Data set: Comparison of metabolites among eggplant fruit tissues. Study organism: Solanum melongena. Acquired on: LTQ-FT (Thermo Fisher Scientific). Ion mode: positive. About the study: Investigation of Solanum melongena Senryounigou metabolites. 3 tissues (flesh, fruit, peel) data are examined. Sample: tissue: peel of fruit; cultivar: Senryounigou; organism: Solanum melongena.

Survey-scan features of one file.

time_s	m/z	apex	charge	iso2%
1901	134.538	1.8e3	-	-
1901	878.336	1.7e3	-	-
1901	1123.553	1.7e3	-	-
1901	134.541	1.6e3	-	-
1903	877.303	2.6e3	-	-
1903	1123.733	1.7e3	1	-
1903	877.333	1.5e3	-	-
1903	646.139	1.5e3	-	-
1905	1139.563	1.6e3	-	-
1905	266.227	1.3e3	-	-
1907	236.184	2.2e3	-	-
1909	810.874	2.2e3	-	-
1909	381.036	1.9e3	-	-
1909	405.448	7.6e2	-	-
1911	810.851	8.5e2	-	-
1913	502.314	2.6e3	1	-
1916	470.357	1.5e3	-	-
1916	198.185	1.3e3	-	-
1916	485.272	1.1e3	-	-
1916	1140.575	9.4e2	-	-
1916	469.339	6.6e2	-	-
1916	379.030	5.8e2	-	-
1919	378.016	2.1e3	-	-
1919	377.044	9.4e2	-	-
1919	235.187	7.0e2	-	-
1919	304.643	4.8e2	-	-
1921	551.853	2.2e3	-	-
1921	1102.788	1.6e3	-	-
1921	1104.716	1.2e3	-	-
1924	1118.774	2.7e3	-	-
1924	508.340	2.4e3	-	-
1926	378.029	1.6e3	-	-
1926	810.896	1.4e3	-	-
1926	380.027	8.8e2	-	-
1926	1118.599	8.5e2	-	-
1926	559.343	7.8e2	-	-
1926	189.015	7.6e2	-	-
1926	810.986	6.4e2	-	-
1929	609.242	1.6e3	-	-
1929	663.321	1.2e3	-	-
1929	680.345	1.0e3	-	-
1929	663.258	8.1e2	-	-
1932	626.280	1.3e3	-	-
1932	188.018	7.6e2	-	-
1932	810.294	7.1e2	-	-
1934	664.305	2.7e3	-	-
1934	378.016	2.0e3	-	-
1934	663.242	1.3e3	-	-
1934	715.539	1.2e3	-	-
1934	680.297	1.1e3	-	-
1934	663.272	1.0e3	-	-
1934	405.197	9.9e2	-	-
1934	714.621	8.5e2	-	-
1934	379.046	7.3e2	-	-
1937	663.311	1.5e3	-	-
1937	378.045	1.3e3	-	-
1937	266.234	8.5e2	-	-
1937	625.291	8.0e2	-	-
1937	610.247	7.3e2	-	-
1937	540.593	5.4e2	-	-
1940	1124.598	1.1e3	-	-
1940	664.324	4.7e2	-	-
1942	391.284	2.6e3	-	-
1945	1119.645	1.1e3	-	-
1945	1120.779	6.4e2	-	-
1948	380.012	6.6e2	-	-
1950	1142.661	1.3e3	-	-
1950	382.029	1.3e3	-	-
1950	380.022	1.2e3	-	-
1950	1124.515	9.7e2	-	-
1950	189.015	6.7e2	-	-
1950	376.013	5.9e2	-	-
1953	391.276	7.8e2	-	-
1953	117.589	7.2e2	-	-
1956	685.481	9.5e2	-	-
1958	726.509	1.1e3	-	-
1958	1118.599	1.1e3	-	-
1958	469.340	7.0e2	-	-
1961	378.016	1.9e3	-	-
1963	609.294	3.6e3	-	-
1963	1140.745	1.1e3	-	-
1966	609.306	2.7e3	-	-
1966	304.638	1.2e3	-	-
1966	1118.853	1.1e3	-	-
1966	625.249	7.9e2	-	-
1966	609.320	7.2e2	-	-
1968	1104.701	1.2e3	-	-
1968	1123.594	1.1e3	-	-
1968	666.339	8.7e2	-	-
1968	551.330	8.6e2	-	-
1968	715.625	8.0e2	-	-
1971	665.287	2.0e3	-	-
1974	665.305	2.0e3	1	-
1974	1101.534	1.4e3	-	-
1974	198.186	9.6e2	-	-
1974	665.273	8.7e2	-	-
1974	811.330	8.4e2	-	-
1977	541.282	2.2e3	-	-
1977	683.345	1.2e3	-	-
1977	391.288	1.2e3	-	-
1977	746.506	9.0e2	-	-
1977	1119.603	6.7e2	-	-
1979	228.196	2.2e3	-	-
1979	249.206	1.6e3	-	-
1979	667.324	1.5e3	-	-
1979	1104.724	8.8e2	-	-
1979	236.180	8.1e2	-	-
1982	318.290	1.3e3	-	-
1982	679.333	1.2e3	-	-
1982	189.015	1.0e3	-	-
1982	540.600	1.0e3	-	-
1984	1123.704	3.0e3	-	-
1984	318.293	2.9e3	-	-
1984	376.019	2.0e3	-	-
1984	1494.467	1.4e3	-	-
1984	382.029	1.1e3	-	-
1984	1124.736	1.1e3	-	-
1987	710.484	1.3e3	-	-
1987	666.289	8.0e2	-	-
1989	117.589	8.9e2	-	-
1989	610.272	8.0e2	-	-
1989	1132.652	7.7e2	-	-
1992	540.947	3.9e3	-	-
1992	380.026	9.4e2	-	-
1992	1142.662	7.2e2	-	-
1994	1124.511	8.6e2	-	-
1994	378.050	8.3e2	-	-
1994	714.454	5.9e2	-	-
1997	610.310	9.6e2	-	-
1999	378.016	1.8e3	-	-
1999	608.271	8.0e2	-	-
2002	609.256	3.6e3	-	-
2002	378.046	1.4e3	-	-
2002	1120.698	1.0e3	-	-
2002	540.927	9.4e2	-	-
2002	405.197	8.9e2	-	-
2002	715.608	8.3e2	-	-
2002	198.185	7.7e2	-	-
2002	716.525	7.6e2	-	-
2005	249.206	2.4e3	-	-
2005	380.027	9.3e2	-	-
2005	762.531	9.0e2	-	-
2005	1124.781	9.0e2	-	-
2005	378.007	5.2e2	-	-
2010	266.232	2.7e3	-	-
2010	717.560	1.4e3	-	-
2010	1102.582	1.1e3	-	-
2010	1102.539	1.0e3	-	-
2010	1119.863	8.7e2	-	-
2010	1103.796	7.0e2	-	-
2012	381.036	1.7e3	-	-
2012	611.287	1.4e3	-	-
2012	610.260	1.3e3	-	-
2012	609.320	9.1e2	-	-
2012	1120.824	7.9e2	-	-
2012	811.465	7.4e2	-	-
2017	647.307	1.8e3	-	-
2017	376.032	1.6e3	-	-
2017	550.829	7.6e2	-	-
2020	378.016	1.9e3	-	-
2023	714.469	8.5e2	-	-
2023	377.034	8.0e2	-	-
2023	379.047	7.4e2	-	-
2025	347.197	2.5e3	-	-
2025	347.193	2.2e3	-	-
2025	387.179	1.7e3	-	-
2025	1121.731	1.2e3	-	-
2025	249.208	1.1e3	-	-
2025	559.342	1.0e3	-	-
2025	1119.630	8.8e2	-	-
2025	625.248	7.6e2	-	-
2028	353.268	4.0e3	-	-
2028	694.336	3.8e3	-	-
2028	659.335	2.8e3	-	-
2028	418.222	2.4e3	-	-
2028	280.248	1.6e3	-	-
2028	497.320	1.5e3	-	-
2028	1101.578	1.3e3	-	-
2028	1123.554	1.1e3	-	-
2028	1132.705	8.7e2	-	-
2028	347.202	7.5e2	-	-
2028	249.201	6.7e2	-	-
2028	376.053	6.5e2	-	-
2030	1140.616	1.7e3	-	-
2030	266.235	1.4e3	-	-
2030	404.215	1.2e3	-	-
2030	677.286	1.1e3	-	-
2030	188.014	5.3e2	-	-
2033	378.040	3.1e3	-	-
2033	236.184	2.6e3	-	-
2033	381.036	1.9e3	-	-
2033	665.303	1.6e3	-	-
2033	685.481	1.6e3	-	-
2033	266.228	1.4e3	-	-
2033	266.226	1.1e3	-	-
2033	716.524	9.7e2	-	-
2033	294.264	7.5e2	-	-
2033	304.647	7.0e2	-	-
2036	1118.635	1.9e3	-	-
2036	411.251	1.7e3	-	-
2036	1119.558	1.5e3	-	-
2038	666.350	1.2e3	-	-
2038	382.029	8.9e2	-	-
2038	380.013	5.4e2	-	-
2041	551.854	2.6e3	-	-
2041	810.895	1.3e3	-	-
2041	682.311	8.7e2	-	-
2041	540.959	7.3e2	-	-
2043	540.612	3.8e3	-	-
2043	665.288	2.0e3	-	-
2043	376.019	1.7e3	-	-
2043	665.348	1.6e3	-	-
2043	710.484	1.3e3	-	-
2046	715.590	2.1e3	-	-
2046	551.340	1.1e3	-	-
2046	811.464	9.2e2	-	-
2046	379.047	8.7e2	-	-
2046	665.257	8.2e2	-	-
2046	377.029	7.9e2	-	-
2046	117.589	7.6e2	-	-
2048	378.016	2.3e3	1	-
2048	235.190	4.6e2	-	-
2051	810.392	1.5e3	-	-
2051	1123.733	1.4e3	-	-
2051	711.496	1.4e3	-	-
2051	810.850	1.0e3	-	-
2051	540.593	7.5e2	-	-
2054	1123.510	1.2e3	-	-
2054	1140.567	9.2e2	-	-
2054	625.291	7.8e2	-	-
2054	1133.793	7.6e2	-	-
2056	504.316	3.0e3	-	-
2056	811.920	2.4e3	-	-
2056	378.045	1.3e3	-	-
2059	469.280	2.4e3	-	-
2059	487.291	1.3e3	-	-
2061	378.016	1.9e3	-	-
2061	308.001	9.9e2	-	-
2061	717.562	8.6e2	-	-
2061	617.420	8.6e2	-	-
2064	470.358	1.2e3	-	-
2064	198.185	8.9e2	-	-
2064	714.455	6.9e2	-	-
2066	694.368	2.1e3	-	-
2066	694.419	1.6e3	-	-
2066	694.338	1.3e3	-	-
2066	188.017	9.1e2	-	-
2066	715.472	7.5e2	-	-
2069	515.322	3.7e3	-	-
2069	677.315	1.5e3	-	-
2069	677.345	1.3e3	-	-
2069	1118.595	8.8e2	-	-
2069	1120.783	7.5e2	-	-
2072	810.829	1.1e3	-	-
2072	1102.830	1.1e3	-	-
2072	715.608	8.3e2	-	-
2074	1124.711	1.7e3	-	-
2074	1140.702	1.2e3	-	-
2074	610.234	8.9e2	-	-
2074	696.540	8.4e2	-	-
2074	379.031	7.0e2	-	-
2074	377.022	5.3e2	-	-
2077	357.268	1.7e3	2	-
2077	626.280	1.0e3	-	-
2077	1124.559	7.3e2	-	-
2077	357.774	6.4e2	-	-
2077	716.594	6.0e2	-	-
2079	1147.759	1.2e3	-	-
2079	810.308	8.5e2	-	-
2079	469.363	7.1e2	-	-
2079	625.249	6.1e2	-	-
2079	609.217	5.5e2	-	-
2082	715.487	1.8e3	-	-
2084	710.485	1.4e3	-	-
2084	1118.850	1.3e3	-	-
2084	810.394	1.1e3	-	-
2084	1123.555	8.1e2	-	-
2084	716.508	7.9e2	-	-
2084	378.052	7.9e2	-	-
2087	714.571	3.9e3	-	-
2087	357.272	1.1e3	-	-
2087	714.470	9.7e2	-	-
2087	357.257	9.1e2	-	-
2087	235.165	4.8e2	-	-
2089	647.307	1.6e3	-	-
2089	714.605	1.6e3	-	-
2089	405.197	1.1e3	-	-
2089	746.507	1.1e3	-	-
2089	714.623	8.7e2	-	-
2089	811.330	5.0e2	-	-
2092	541.281	2.4e3	-	-
2092	1119.853	9.5e2	-	-
2097	1103.754	8.2e2	-	-
2099	476.238	1.3e3	-	-
2101	378.029	1.8e3	-	-
2101	551.861	1.4e3	-	-
2101	1118.552	1.1e3	-	-
2103	238.130	3.0e3	-	-
2103	609.267	2.5e3	-	-
2103	1119.818	2.3e3	-	-
2103	378.016	2.2e3	-	-
2103	238.128	2.1e3	-	-
2103	376.019	1.8e3	-	-
2103	960.499	1.7e3	-	-
2103	516.309	1.6e3	-	-
2106	1146.756	2.5e3	-	-
2106	238.132	2.3e3	-	-
2106	1118.642	2.2e3	1	-
2106	377.041	2.2e3	-	-
2106	1119.779	1.8e3	-	-
2106	485.256	1.4e3	-	-
2106	158.756	1.4e3	-	-
2106	1140.700	1.3e3	-	-
2108	476.309	2.9e3	-	-
2108	1102.619	1.6e3	1	-
2108	810.395	1.3e3	-	-
2108	378.050	1.2e3	-	-
2108	1124.513	1.1e3	-	-
2110	380.038	1.6e3	-	-
2110	485.304	1.4e3	-	-
2110	610.260	1.3e3	-	-
2110	485.264	1.2e3	-	-
2110	1133.706	9.9e2	-	-
2113	502.314	2.9e3	-	-
2113	595.303	2.2e3	-	-
2113	1124.600	1.0e3	-	-
2113	540.595	9.2e2	-	-
2113	716.578	8.4e2	-	-
2113	189.015	7.1e2	-	-
2115	467.277	3.4e3	-	-
2115	595.264	2.6e3	-	-
2115	485.272	2.3e3	-	-
2115	376.019	2.0e3	-	-
2115	485.297	1.6e3	-	-
2115	714.469	9.5e2	-	-
2115	1133.797	8.7e2	-	-
2118	1494.468	1.3e3	-	-
2123	502.314	2.1e3	-	-
2125	376.048	1.4e3	-	-
2125	714.622	7.5e2	-	-
2125	485.306	6.9e2	-	-
2128	714.484	4.1e3	-	-
2128	715.574	3.1e3	-	-
2128	811.442	1.1e3	-	-
2128	357.770	1.1e3	-	-
2128	716.544	7.1e2	-	-
2128	716.593	6.2e2	-	-
2130	552.354	1.1e3	-	-
2130	609.319	7.8e2	-	-
2133	1101.747	2.6e3	-	-
2133	1124.737	1.0e3	-	-
2133	1124.776	7.2e2	-	-
2136	236.185	2.2e3	-	-
2136	376.019	1.8e3	-	-
2136	198.185	1.3e3	-	-
2136	1140.577	1.2e3	-	-
2136	1132.829	8.8e2	-	-
2136	378.050	8.0e2	-	-
2136	540.928	7.7e2	-	-
2136	714.442	7.5e2	-	-
2136	810.983	7.1e2	-	-
2136	609.215	6.4e2	-	-
2138	551.359	9.8e2	-	-
2138	715.606	8.2e2	-	-
2141	1142.660	1.4e3	-	-
2141	1101.825	1.2e3	-	-
2141	1123.554	1.1e3	-	-
2141	266.228	8.1e2	-	-
2141	1141.710	6.8e2	-	-
2143	476.262	4.1e3	1	-
2143	714.530	2.9e3	-	-
2143	236.184	2.7e3	-	-
2143	476.268	2.5e3	1	-
2143	476.246	2.2e3	-	-
2143	1132.788	1.1e3	-	-
2143	188.017	1.1e3	-	-
2143	610.271	8.7e2	-	-
2143	1124.603	7.2e2	-	-
2143	357.255	6.8e2	-	-
2143	357.278	6.2e2	-	-
2145	476.294	4.1e3	-	-
2145	238.137	1.9e3	-	-
2145	1118.644	1.7e3	-	-
2145	1132.703	1.4e3	-	-
2145	117.589	6.3e2	-	-
2145	376.063	6.2e2	-	-
2148	717.561	1.5e3	-	-
2148	304.641	1.4e3	-	-
2148	1118.851	1.2e3	-	-
2150	469.354	3.8e3	-	-
2150	266.232	1.8e3	-	-
2150	357.268	1.5e3	-	-
2150	1121.735	1.1e3	-	-
2153	381.036	1.9e3	-	-
2153	559.353	1.0e3	-	-
2153	1124.559	5.3e2	-	-
2155	679.360	2.4e3	-	-
2155	517.338	2.1e3	-	-
2155	810.897	1.4e3	-	-
2155	1102.538	1.2e3	-	-
